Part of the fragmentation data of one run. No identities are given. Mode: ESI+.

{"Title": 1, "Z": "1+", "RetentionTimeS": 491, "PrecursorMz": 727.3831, "mz_values": [669.3319, 613.2692, 369.1825, 557.2056, 727.3874, 469.0871, 460.9001, 464.4406, 512.3602, 701.9164, 178.9724, 100.0549, 133.1419, 229.8617, 365.8730, 561.8499], "intensity_values": [100, 55, 33, 13, 12, 8, 8, 8, 7, 7, 6, 6, 6, 6, 6, 6]}

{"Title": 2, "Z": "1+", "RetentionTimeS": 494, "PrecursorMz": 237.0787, "mz_values": [219.2176, 103.9836, 218.0837, 105.0055, 180.1145, 122.0309, 149.0404, 177.0130, 163.1443, 97.0463, 140.0428, 121.0581, 179.0899, 123.0261, 201.1536, 219.9404, 195.0220, 153.0808, 159.0748, 173.1345, 191.1925, 95.0818], "intensity_values": [100, 70, 17, 13, 10, 9, 8, 7, 6, 6, 5, 5, 5, 4, 4, 4, 3, 3, 3, 3, 3, 3]}

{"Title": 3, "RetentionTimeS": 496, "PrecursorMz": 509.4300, "mz_values": [492.2623, 356.2000, 154.1344, 478.3782, 184.0823, 104.0413, 491.3284, 104.9459, 448.2821, 466.2755, 449.0584, 479.4030, 357.3062, 450.3212, 122.9280, 432.3375], "intensity_values": [100, 96, 31, 29, 17, 15, 8, 7, 5, 5, 4, 4, 4, 3, 3, 2]}

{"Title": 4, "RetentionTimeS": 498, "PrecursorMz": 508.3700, "mz_values": [103.9881, 490.2826, 183.9408, 449.2654, 431.1690, 124.9387], "intensity_values": [100, 13, 11, 4, 4, 2]}

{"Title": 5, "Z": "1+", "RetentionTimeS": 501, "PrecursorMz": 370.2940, "mz_values": [123.0059, 154.0811, 199.0305, 98.0924, 339.2482, 217.1635, 95.0047, 353.3323, 352.3988, 312.1306], "intensity_values": [100, 35, 26, 10, 8, 6, 5, 4, 2, 2]}

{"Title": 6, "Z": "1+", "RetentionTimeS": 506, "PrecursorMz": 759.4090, "mz_values": [401.2082, 245.0935, 701.3585, 241.0630, 164.9194, 371.1976, 283.2648, 301.1571, 189.0308, 184.0730], "intensity_values": [100, 19, 15, 10, 4, 4, 4, 3, 3, 2]}

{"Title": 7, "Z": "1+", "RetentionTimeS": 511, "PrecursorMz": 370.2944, "mz_values": [122.9999, 154.0508, 199.0406, 81.0977, 98.0853, 217.1244, 339.2386, 95.0402, 79.0645, 352.1713, 121.1461], "intensity_values": [100, 43, 37, 11, 8, 8, 4, 4, 3, 3, 2]}

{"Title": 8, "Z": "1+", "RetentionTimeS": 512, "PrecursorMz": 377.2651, "mz_values": [359.2065, 156.0534, 195.0813, 335.0836, 133.0260, 317.3871, 283.2413, 345.3048, 161.1366, 319.2625, 303.2014, 265.2162, 316.3142, 307.2244, 218.0995, 293.1055, 151.0979, 320.3586, 147.0018, 135.0672, 177.0396, 294.9937], "intensity_values": [100, 91, 81, 33, 32, 31, 24, 23, 22, 21, 19, 18, 14, 13, 12, 11, 11, 11, 10, 10, 10, 9]}

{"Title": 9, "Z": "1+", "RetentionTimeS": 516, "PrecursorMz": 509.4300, "mz_values": [356.2832, 154.0878, 478.3793, 491.4447, 104.1311, 449.2761, 198.1004, 448.3876, 123.0931, 105.1091], "intensity_values": [100, 31, 25, 8, 8, 6, 4, 4, 4, 3]}

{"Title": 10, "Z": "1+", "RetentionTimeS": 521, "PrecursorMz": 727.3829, "mz_values": [669.4047, 709.5701, 645.3599, 642.2792, 667.2133, 571.4733, 640.4104, 668.4537, 683.0068, 644.6392, 573.3628, 695.3934, 691.4042, 623.9904, 604.1973, 575.5605, 653.3466, 708.5416, 407.3032, 670.2724, 611.4202, 609.2867], "intensity_values": [100, 55, 41, 35, 26, 22, 21, 20, 18, 17, 17, 17, 15, 15, 14, 11, 11, 11, 10, 9, 8, 8]}

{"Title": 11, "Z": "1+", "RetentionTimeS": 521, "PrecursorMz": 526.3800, "mz_values": [184.0732, 185.0768, 186.0775, 526.3754, 104.1066, 508.3660, 341.3249, 470.1202], "intensity_values": [100, 39, 27, 14, 7, 5, 2, 2]}

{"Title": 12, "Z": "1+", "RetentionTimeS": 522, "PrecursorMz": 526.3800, "mz_values": [508.2872, 183.9741, 184.9651, 185.9744, 509.3433, 506.3017, 327.1427, 490.3433, 507.5421], "intensity_values": [100, 87, 39, 29, 12, 5, 5, 2, 2]}

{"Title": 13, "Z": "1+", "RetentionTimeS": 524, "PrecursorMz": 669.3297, "mz_values": [369.1824, 613.2686, 557.2056, 669.3314, 313.1198, 181.0260, 283.1090, 245.0935, 501.1439, 383.1981, 339.1712, 189.0309, 227.0468, 353.1876], "intensity_values": [100, 99, 56, 45, 29, 17, 12, 7, 4, 4, 3, 3, 3, 3]}

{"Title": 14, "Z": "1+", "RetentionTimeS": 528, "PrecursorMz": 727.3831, "mz_values": [727.3748, 669.1541, 667.3843, 645.0656, 709.3369, 691.2639, 607.5381, 642.1917, 327.1280, 629.4386, 695.5563, 518.4360, 583.2867, 700.9696, 595.1959, 447.0632, 714.1284, 712.3996, 626.9952, 611.9874, 637.4787, 601.9487], "intensity_values": [100, 38, 37, 37, 36, 30, 26, 22, 17, 15, 13, 12, 12, 10, 10, 9, 9, 9, 8, 8, 7, 7]}

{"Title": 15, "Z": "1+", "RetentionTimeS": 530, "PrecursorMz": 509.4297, "mz_values": [356.2217, 154.0384, 478.3671, 491.2768, 123.1020, 449.1934, 448.2837, 492.3177], "intensity_values": [100, 26, 22, 6, 3, 3, 3, 2]}

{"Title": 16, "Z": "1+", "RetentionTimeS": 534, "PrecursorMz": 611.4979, "mz_values": [418.4398, 593.3187, 558.4405, 526.2551, 546.4695, 356.1220, 417.3089, 594.3615, 554.4131, 553.4738, 357.1168, 557.4797, 535.3531, 473.4718, 355.3893, 579.4355, 469.2757, 547.3559, 530.1053, 329.2912, 551.2698, 180.9785], "intensity_values": [100, 98, 71, 50, 48, 47, 36, 35, 28, 23, 21, 20, 19, 18, 17, 16, 16, 14, 14, 13, 11, 11]}

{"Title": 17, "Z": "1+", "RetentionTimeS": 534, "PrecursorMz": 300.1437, "mz_values": [283.2064, 282.2319, 268.1919, 241.1033, 199.2461, 254.1971, 244.1892, 264.2983, 240.2802, 159.1861, 271.9511, 169.1673, 127.1040, 281.3349, 200.1746, 265.1950, 94.9370, 194.1601, 123.1037], "intensity_values": [100, 82, 34, 28, 20, 20, 17, 17, 14, 10, 9, 8, 8, 6, 6, 5, 5, 4, 4]}

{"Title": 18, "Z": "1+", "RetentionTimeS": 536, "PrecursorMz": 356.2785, "mz_values": [140.0558, 123.0718, 338.2597, 185.1663, 154.1201, 339.2372, 98.1361, 297.0841, 199.0201, 177.0321, 217.1640, 268.0607, 282.2958, 198.1908, 229.1468, 214.2746, 268.8659, 189.0976, 325.1246, 321.3009, 111.1032, 299.2230], "intensity_values": [100, 92, 23, 17, 16, 14, 12, 11, 10, 8, 6, 6, 5, 5, 5, 5, 5, 4, 4, 4, 4, 4]}

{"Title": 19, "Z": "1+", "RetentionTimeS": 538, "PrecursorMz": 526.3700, "mz_values": [184.0731, 104.1067, 185.0767, 186.0774, 526.3769, 105.1100, 508.3664, 507.3631, 343.3107], "intensity_values": [100, 41, 36, 25, 17, 13, 10, 2, 2]}

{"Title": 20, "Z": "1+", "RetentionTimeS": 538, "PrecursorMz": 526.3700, "mz_values": [508.3600, 507.3891, 184.0674, 185.0890, 186.0636, 506.3616], "intensity_values": [100, 44, 38, 14, 7, 4]}

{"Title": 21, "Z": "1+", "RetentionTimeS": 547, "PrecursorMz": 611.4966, "mz_values": [418.3375, 558.3931, 417.3889, 356.0701, 593.4984, 553.3154, 594.3691, 554.5099, 526.2338, 435.3562, 442.2429, 355.1629, 579.4083, 557.0312, 547.5118, 577.1456, 434.3681, 576.5237, 521.5583, 473.3664, 537.3008, 567.2130], "intensity_values": [100, 80, 39, 21, 20, 19, 19, 14, 13, 11, 10, 7, 7, 6, 6, 5, 3, 3, 3, 3, 3, 3]}

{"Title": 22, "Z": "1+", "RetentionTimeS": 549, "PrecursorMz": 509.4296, "mz_values": [356.2586, 478.3782, 154.0520, 491.2625, 449.3397, 357.2725, 123.0670, 479.3217], "intensity_values": [100, 28, 27, 7, 6, 3, 3, 2]}

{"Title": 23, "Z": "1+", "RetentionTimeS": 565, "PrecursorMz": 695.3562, "mz_values": [637.2956, 677.3757, 676.4784, 575.4965, 678.4691, 635.2460, 443.4284, 601.4041, 414.9138, 621.3810, 663.4532, 665.2447, 636.6183, 583.1371, 632.1876, 211.9194, 456.8838, 323.1971, 184.0421, 451.0973, 453.2484, 595.2800], "intensity_values": [100, 29, 14, 14, 12, 12, 9, 8, 7, 7, 6, 6, 6, 6, 5, 5, 5, 5, 5, 5, 4, 4]}

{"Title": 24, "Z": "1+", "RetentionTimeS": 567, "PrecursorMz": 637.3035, "mz_values": [581.2048, 393.0428, 337.0714, 525.1249, 469.0765, 413.0578, 449.1908, 363.1456, 371.1997, 200.0932, 307.1405, 315.0939], "intensity_values": [100, 55, 20, 20, 15, 11, 6, 5, 3, 3, 2, 2]}

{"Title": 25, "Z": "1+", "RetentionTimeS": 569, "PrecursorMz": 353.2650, "mz_values": [335.1343, 172.9936, 172.0022, 336.2684, 220.1967, 230.0924, 171.1012, 279.2005, 219.1862, 174.0299, 218.2545, 137.0546, 317.3644, 323.2602, 309.1520, 293.2573, 261.1734, 109.1008, 123.1227, 295.3481, 222.2766, 159.0653], "intensity_values": [100, 93, 57, 48, 43, 42, 40, 38, 37, 36, 32, 28, 25, 24, 23, 22, 18, 14, 13, 12, 12, 11]}

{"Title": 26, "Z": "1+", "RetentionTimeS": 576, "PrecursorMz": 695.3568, "mz_values": [637.3885, 635.3312, 677.4416, 611.2303, 560.3508, 676.8185, 575.5593, 609.9872, 678.5165, 613.4567, 636.5438, 614.3422, 559.2957, 303.0075, 659.4200, 649.5974, 573.8647, 453.2727, 651.2694, 638.4333, 621.2741, 519.2359], "intensity_values": [100, 27, 24, 23, 22, 22, 21, 20, 19, 19, 16, 13, 10, 9, 9, 9, 8, 8, 7, 7, 7, 6]}

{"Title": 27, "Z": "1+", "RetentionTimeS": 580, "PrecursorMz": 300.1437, "mz_values": [283.1432, 282.2757, 268.0907, 242.2579, 218.1190, 241.0247, 106.0415, 258.1748, 134.1170, 240.1289, 140.9901, 256.2796, 230.2860, 201.1588, 237.1170], "intensity_values": [100, 55, 28, 26, 25, 17, 15, 14, 13, 10, 8, 7, 7, 6, 5]}

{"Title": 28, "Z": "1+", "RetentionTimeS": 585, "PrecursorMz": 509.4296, "mz_values": [356.2119, 478.3223, 154.0977, 491.3196, 395.2324, 357.1776, 240.1180, 449.3788, 501.1055, 123.1435], "intensity_values": [100, 26, 23, 6, 5, 4, 4, 4, 2, 2]}

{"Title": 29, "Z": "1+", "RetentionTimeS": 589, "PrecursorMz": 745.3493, "mz_values": [687.2544, 727.4161, 728.4939, 685.2887, 745.3575, 686.3851, 660.3909, 313.3396, 183.9668, 609.2570, 709.4193, 265.1282, 683.7808, 682.2306, 358.3646, 671.5208, 715.1791, 397.3529, 627.4946, 269.1169, 647.4800, 718.3609], "intensity_values": [100, 57, 45, 31, 20, 16, 11, 6, 6, 4, 3, 3, 3, 3, 3, 2, 2, 2, 2, 2, 2, 2]}

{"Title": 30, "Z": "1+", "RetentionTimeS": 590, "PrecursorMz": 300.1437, "mz_values": [283.1489, 282.0763, 257.9021, 200.1837, 259.0148, 180.8895, 88.0467, 240.1412, 254.2422, 199.1034, 204.0741, 224.9430, 244.0257, 107.8549, 134.0985, 256.8547], "intensity_values": [100, 23, 23, 23, 15, 12, 7, 6, 4, 4, 4, 4, 3, 3, 3, 3]}

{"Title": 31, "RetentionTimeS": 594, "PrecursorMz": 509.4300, "mz_values": [356.1884, 154.0201, 478.3004, 357.2370, 491.3734, 122.9906, 104.0882, 167.8677, 449.2469], "intensity_values": [100, 29, 24, 9, 6, 4, 4, 2, 2]}

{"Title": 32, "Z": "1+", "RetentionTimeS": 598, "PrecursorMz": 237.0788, "mz_values": [219.1339, 104.0581, 122.0500, 218.2027, 205.0034, 109.0936, 181.1739, 180.1537, 178.9815, 220.0481, 121.1287, 159.1479, 171.1290, 140.0795, 153.0778, 209.0481], "intensity_values": [100, 60, 27, 23, 21, 17, 10, 9, 8, 8, 7, 6, 6, 5, 3, 3]}

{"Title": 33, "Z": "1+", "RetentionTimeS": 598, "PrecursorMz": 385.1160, "mz_values": [163.0603, 281.0508, 181.0709, 299.0613, 149.0447, 237.0792, 297.0456, 385.1172, 147.0656], "intensity_values": [100, 26, 14, 13, 9, 5, 4, 3, 3]}

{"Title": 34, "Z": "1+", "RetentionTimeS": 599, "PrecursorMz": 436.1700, "mz_values": [387.0124, 239.0926, 237.0527, 419.1834, 418.4468, 238.0112, 417.3363, 385.3451], "intensity_values": [100, 22, 16, 16, 11, 6, 4, 3]}

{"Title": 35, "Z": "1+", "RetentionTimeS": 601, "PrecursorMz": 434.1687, "mz_values": [385.0392, 237.0379, 416.9505, 415.3799], "intensity_values": [100, 37, 24, 3]}

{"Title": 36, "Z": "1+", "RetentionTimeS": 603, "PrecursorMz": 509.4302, "mz_values": [356.1578, 478.2830, 154.0247, 449.2354, 491.2721, 123.0559, 357.2895], "intensity_values": [100, 29, 26, 11, 6, 3, 2]}

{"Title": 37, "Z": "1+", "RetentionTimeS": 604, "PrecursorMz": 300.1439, "mz_values": [282.2658, 283.2637, 215.0394, 242.9463, 225.2595, 164.1723, 200.1676, 283.9474, 286.2635, 221.2514, 83.1200, 271.9622, 258.2540, 255.2350, 199.1576], "intensity_values": [100, 57, 56, 20, 19, 18, 15, 11, 11, 10, 10, 9, 8, 6, 6]}

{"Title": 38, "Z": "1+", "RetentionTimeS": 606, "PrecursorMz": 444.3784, "mz_values": [341.0573, 427.4007, 311.3353, 358.9660, 384.1701, 357.0736, 387.2224, 163.1526, 310.2875, 342.0404, 374.1169, 257.2175, 342.9971, 356.0740, 408.2204, 244.2880, 370.2447, 285.1678, 426.0794, 175.1176, 428.6997, 363.7603], "intensity_values": [100, 24, 22, 20, 15, 14, 12, 12, 11, 11, 11, 10, 10, 10, 9, 8, 7, 7, 7, 7, 7, 5]}

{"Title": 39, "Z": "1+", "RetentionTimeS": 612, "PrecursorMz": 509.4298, "mz_values": [356.2355, 478.3390, 154.0513, 491.3658, 357.2213, 123.0821, 449.3055], "intensity_values": [100, 32, 32, 9, 5, 4, 3]}

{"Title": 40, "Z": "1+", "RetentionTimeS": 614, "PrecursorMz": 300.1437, "mz_values": [283.2736, 300.1468, 282.2800, 226.1877, 240.1704, 149.0323, 271.2448, 241.0757, 202.2414, 272.0808, 201.0961, 199.1741, 265.2511, 187.0414, 276.2875, 112.0867, 268.1007, 166.1901, 254.1929, 257.2120, 227.0799], "intensity_values": [100, 72, 37, 20, 18, 16, 13, 11, 10, 10, 10, 8, 8, 7, 7, 5, 5, 5, 5, 4, 3]}

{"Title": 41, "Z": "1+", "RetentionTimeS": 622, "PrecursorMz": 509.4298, "mz_values": [356.2045, 154.0575, 478.3230, 491.4020, 449.2132, 123.0455, 357.2549, 479.3554], "intensity_values": [100, 33, 23, 9, 4, 4, 2, 2]}

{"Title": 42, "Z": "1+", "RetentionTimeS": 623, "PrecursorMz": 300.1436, "mz_values": [283.2613, 282.0505, 199.0809, 179.0699, 232.0767, 238.2492, 200.1587, 258.2853, 242.1013, 241.2895, 151.0296, 135.1544, 204.1759, 177.9899, 168.0936], "intensity_values": [100, 32, 31, 18, 11, 10, 10, 10, 9, 8, 7, 7, 6, 4, 4]}

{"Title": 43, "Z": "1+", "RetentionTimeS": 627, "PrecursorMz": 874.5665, "mz_values": [815.6640, 857.4640, 856.4341, 816.7314, 758.2886, 814.8643, 839.5684, 840.6031, 842.1660, 830.7676, 789.2323, 837.1920, 759.1709, 793.3559, 478.4351, 810.6323, 754.8940, 371.2676, 634.4348, 572.2624, 510.2507, 792.0793], "intensity_values": [100, 88, 69, 69, 43, 35, 30, 24, 18, 17, 17, 14, 14, 14, 12, 12, 11, 10, 10, 10, 10, 9]}

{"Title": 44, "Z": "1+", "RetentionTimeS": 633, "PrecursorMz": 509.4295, "mz_values": [356.2890, 154.1306, 478.3666, 491.5016, 479.4268], "intensity_values": [100, 29, 25, 6, 3]}

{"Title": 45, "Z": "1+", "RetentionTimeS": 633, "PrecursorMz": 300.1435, "mz_values": [283.1794, 282.2061, 244.2442, 296.9018, 254.1995, 144.9862, 106.0203, 125.9811, 182.0850, 186.8913, 215.0646, 102.1388, 220.2014, 241.0049, 245.2735, 242.1344, 159.1158, 183.8871, 226.1887, 168.1215], "intensity_values": [100, 32, 22, 18, 17, 17, 17, 17, 15, 14, 13, 13, 11, 10, 9, 9, 7, 7, 6, 4]}

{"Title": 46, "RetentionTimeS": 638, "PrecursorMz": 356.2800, "mz_values": [140.0502, 123.0411, 199.1306, 339.2348, 296.2886, 338.3181, 185.2243, 325.2631, 297.0923, 217.1892, 298.1109, 231.0081, 156.1911, 332.3689, 184.1054, 340.2635, 299.0716, 192.2429, 77.0476, 256.0506, 314.2933, 236.1977], "intensity_values": [100, 97, 14, 12, 11, 9, 8, 8, 7, 6, 6, 5, 4, 4, 4, 4, 4, 4, 3, 3, 3, 3]}

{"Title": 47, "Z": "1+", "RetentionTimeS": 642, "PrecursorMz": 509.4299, "mz_values": [356.1839, 154.1382, 478.2861, 427.1256, 491.3322, 123.0327, 357.2574, 490.5311, 492.3660, 449.4062, 479.1605], "intensity_values": [100, 28, 20, 5, 4, 3, 3, 2, 2, 2, 2]}

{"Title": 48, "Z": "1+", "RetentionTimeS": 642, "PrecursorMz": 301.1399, "mz_values": [283.0438, 273.2268, 111.0261, 215.0986, 243.1321, 129.0340, 245.0290, 241.2399, 271.2941, 140.0468, 199.1377, 255.2873, 82.9536, 219.0111, 189.1574, 176.0152, 137.0910, 284.2360, 169.1691, 201.0026, 244.1852, 196.9298], "intensity_values": [100, 88, 79, 66, 62, 61, 57, 46, 40, 34, 33, 32, 26, 24, 23, 23, 19, 18, 14, 14, 14, 12]}

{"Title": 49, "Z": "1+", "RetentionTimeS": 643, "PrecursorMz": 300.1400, "mz_values": [300.1410, 282.2049, 256.0590, 239.9590, 283.1382, 102.0322, 258.7860, 200.1809, 242.1553, 255.0797, 179.8742, 228.0941, 241.1755, 208.1981, 213.2495, 263.9965, 145.9781], "intensity_values": [100, 28, 26, 24, 21, 17, 15, 13, 12, 10, 7, 7, 5, 5, 4, 4, 2]}

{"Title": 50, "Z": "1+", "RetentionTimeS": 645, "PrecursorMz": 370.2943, "mz_values": [123.0374, 154.1102, 199.0929, 324.3050, 311.2974, 339.2737, 217.1340, 310.3571, 352.3745, 353.2915, 121.0755, 123.8507, 95.1171, 329.1479, 154.8776, 132.0626], "intensity_values": [100, 55, 27, 13, 13, 11, 7, 6, 4, 3, 3, 3, 2, 2, 2, 2]}

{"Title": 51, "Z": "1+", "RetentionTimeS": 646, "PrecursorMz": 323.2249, "mz_values": [281.0787, 305.3463, 263.1605, 186.8064, 223.2277, 205.9415, 264.9839, 268.3309, 306.3255, 287.2114, 164.9786, 282.2267, 238.9710, 208.1097, 277.1746, 139.1439, 291.2220, 224.2200, 203.1735, 298.8603, 132.9173, 283.0579], "intensity_values": [100, 61, 18, 17, 17, 13, 13, 11, 10, 9, 9, 9, 8, 8, 8, 8, 7, 6, 6, 6, 6, 5]}

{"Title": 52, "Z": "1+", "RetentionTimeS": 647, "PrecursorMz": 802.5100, "mz_values": [745.3334, 717.0303, 743.1980, 744.3737, 717.8392, 742.2498, 766.4952, 721.3935, 685.4557, 659.5748, 687.3416, 648.4421, 720.5983, 731.8495, 746.4627, 785.5031, 700.3030, 496.0473, 767.2668, 715.1737, 764.0511, 759.3254], "intensity_values": [100, 49, 38, 32, 30, 23, 21, 20, 19, 18, 18, 12, 11, 11, 10, 10, 9, 9, 9, 8, 8, 8]}

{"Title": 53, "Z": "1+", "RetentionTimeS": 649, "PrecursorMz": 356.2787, "mz_values": [123.0593, 140.0061, 81.0545, 199.1253, 325.1661, 297.2030, 268.1173, 185.2132, 229.1329, 296.1306, 216.8334, 297.8690, 339.2010, 141.0457, 105.0291, 320.3548, 218.0860, 219.9987, 333.2177, 314.0710, 300.3283, 216.0899], "intensity_values": [100, 82, 17, 16, 15, 12, 12, 11, 9, 8, 6, 6, 6, 6, 4, 4, 4, 4, 4, 3, 3, 3]}

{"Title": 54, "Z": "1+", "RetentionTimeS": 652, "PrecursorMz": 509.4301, "mz_values": [356.2390, 154.0862, 478.3432, 491.3616, 123.0307, 357.3250, 479.3949, 449.3504, 338.3611, 451.1711], "intensity_values": [100, 36, 31, 4, 4, 3, 3, 2, 2, 2]}

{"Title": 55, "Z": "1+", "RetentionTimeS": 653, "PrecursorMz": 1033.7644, "mz_values": [997.6327, 951.3181, 721.3770, 998.4601, 917.5220, 973.4973, 975.2256, 976.1846, 1016.3807, 663.5631, 685.3723, 559.8662, 949.2066, 989.5577, 948.4415, 979.2815, 968.2004, 627.4733, 892.4312, 860.1019, 916.3420, 885.6386], "intensity_values": [100, 16, 13, 13, 12, 11, 10, 10, 9, 9, 7, 7, 7, 6, 6, 5, 5, 5, 5, 4, 4, 4]}

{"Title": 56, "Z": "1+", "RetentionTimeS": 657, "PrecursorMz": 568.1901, "mz_values": [237.0792, 355.0716, 119.0854, 476.3687, 173.1327, 383.3715, 133.0858, 145.1014, 550.4143, 135.1165, 209.1317, 415.2994, 175.1477, 197.1310, 157.1026, 115.0931, 358.2826, 449.3435, 159.1168, 210.1405, 169.0994, 429.3132], "intensity_values": [100, 91, 90, 86, 81, 81, 71, 68, 62, 61, 59, 57, 55, 54, 54, 52, 52, 51, 50, 50, 49, 49]}

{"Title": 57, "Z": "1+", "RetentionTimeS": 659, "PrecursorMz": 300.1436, "mz_values": [282.2144, 283.3502, 240.1660, 85.9230, 182.7942, 168.1680, 114.0827, 243.0681, 158.1028, 268.1959, 105.1280, 211.8331, 166.1838, 264.3004, 272.9735, 136.9446, 272.1075, 108.1331, 184.1635], "intensity_values": [100, 92, 26, 17, 14, 12, 11, 11, 11, 10, 10, 10, 9, 8, 8, 7, 6, 5, 4]}

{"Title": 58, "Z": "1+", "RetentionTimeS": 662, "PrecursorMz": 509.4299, "mz_values": [356.2519, 478.3757, 154.1039, 357.2438, 491.2988, 123.1219, 449.3393, 479.4052, 451.1114], "intensity_values": [100, 26, 26, 8, 3, 3, 3, 2, 2]}

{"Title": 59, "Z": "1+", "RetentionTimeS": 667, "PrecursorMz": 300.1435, "mz_values": [283.0615, 240.1198, 282.2233, 195.1782, 182.8255, 263.9920, 286.0511, 107.9076, 117.9849, 154.8646, 265.2676, 80.9523, 213.2112, 269.3383, 215.2366, 283.6964, 272.1844], "intensity_values": [100, 77, 54, 52, 38, 28, 24, 24, 21, 20, 19, 18, 14, 14, 14, 10, 7]}

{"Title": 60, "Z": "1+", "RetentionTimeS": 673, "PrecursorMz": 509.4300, "mz_values": [356.2589, 478.3343, 154.1691, 357.3286, 491.2845, 122.9855, 479.4314, 449.3429], "intensity_values": [100, 25, 23, 5, 5, 3, 2, 2]}

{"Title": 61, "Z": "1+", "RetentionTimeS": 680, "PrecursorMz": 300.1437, "mz_values": [282.0899, 283.2064, 240.7953, 95.0460, 268.2520, 164.9519, 151.1308, 187.1335, 272.2914, 241.9453, 120.0597, 88.1063, 195.1259, 199.1173, 106.1224, 97.0878], "intensity_values": [100, 70, 29, 12, 11, 10, 7, 7, 7, 6, 6, 6, 6, 5, 4, 4]}

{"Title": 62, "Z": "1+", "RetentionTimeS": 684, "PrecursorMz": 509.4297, "mz_values": [509.4314, 356.2729, 478.4015, 154.0827, 357.3665, 123.1502, 491.4227, 479.4634, 449.2971, 492.5542], "intensity_values": [100, 79, 22, 21, 5, 3, 3, 2, 2, 2]}

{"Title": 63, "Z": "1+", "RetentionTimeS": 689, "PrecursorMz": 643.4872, "mz_values": [341.2067, 215.1274, 281.7725, 409.2786, 219.8697, 264.9760, 487.2336, 235.1074, 477.5764, 230.2506, 565.5524, 454.8464, 177.8653], "intensity_values": [100, 89, 63, 60, 58, 52, 51, 50, 49, 47, 47, 47, 45]}

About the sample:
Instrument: LTQ Velos ETD
Method: LC-MS/MS lipidomics, positive mode
Run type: pooled QC
Project: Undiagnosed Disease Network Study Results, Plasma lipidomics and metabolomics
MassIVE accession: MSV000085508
